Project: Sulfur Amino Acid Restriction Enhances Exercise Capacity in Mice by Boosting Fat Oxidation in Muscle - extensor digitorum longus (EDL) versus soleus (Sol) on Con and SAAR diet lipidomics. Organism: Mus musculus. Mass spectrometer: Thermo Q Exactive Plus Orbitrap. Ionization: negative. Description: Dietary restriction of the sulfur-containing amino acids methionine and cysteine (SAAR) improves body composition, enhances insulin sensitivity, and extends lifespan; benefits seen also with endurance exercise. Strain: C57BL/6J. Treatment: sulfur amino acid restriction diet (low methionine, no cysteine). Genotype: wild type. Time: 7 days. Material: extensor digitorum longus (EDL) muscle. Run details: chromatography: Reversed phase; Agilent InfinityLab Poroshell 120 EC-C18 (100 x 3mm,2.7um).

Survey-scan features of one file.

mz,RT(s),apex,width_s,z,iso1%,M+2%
733.708,939,2.3e5,14,-,-,-
287.114,939,2.1e5,14,-,-,-
703.661,939,2.0e5,15,-,-,-
285.134,939,2.0e5,14,-,-,-
979.701,939,2.0e5,8,-,-,-
373.187,939,1.9e5,19,-,-,-
206.906,939,1.8e5,10,-,-,-
659.550,939,1.8e5,22,-,-,-
301.129,939,1.8e5,14,-,-,-
211.098,939,1.7e5,17,-,-,-
805.765,939,1.3e5,10,-,-,-
806.571,940,1.1e6,8,1,47,-
669.513,940,1.1e6,7,1,37,-
341.109,940,8.9e5,10,-,-,-
645.468,940,8.0e5,10,1,53,35
857.676,940,7.8e5,28,-,-,-
242.176,940,7.4e5,10,-,-,-
615.442,940,7.2e5,10,1,52,-
864.577,940,6.9e5,124,1,53,-
411.158,940,6.8e5,11,-,-,-
834.530,940,6.5e5,17,1,50,22
651.476,940,5.5e5,7,-,-,-
764.562,940,5.4e5,11,1,37,-
245.103,940,5.0e5,14,-,-,-
365.267,940,4.8e5,10,-,-,-
215.093,940,4.8e5,12,-,-,-
333.156,940,4.8e5,12,-,-,-
340.203,940,4.8e5,10,-,-,-
337.236,940,4.7e5,10,-,-,-
236.105,940,4.4e5,21,-,-,-
717.572,940,4.4e5,12,-,-,-
353.200,940,4.1e5,11,-,-,-
784.547,940,4.1e5,11,-,-,-
831.661,940,4.0e5,10,-,-,-
671.490,940,4.0e5,11,-,-,-
215.129,940,3.9e5,12,-,-,-
243.124,940,3.7e5,12,-,-,-
201.113,940,3.7e5,12,-,-,-
273.135,940,3.5e5,15,-,-,-
313.165,940,3.5e5,12,-,-,-
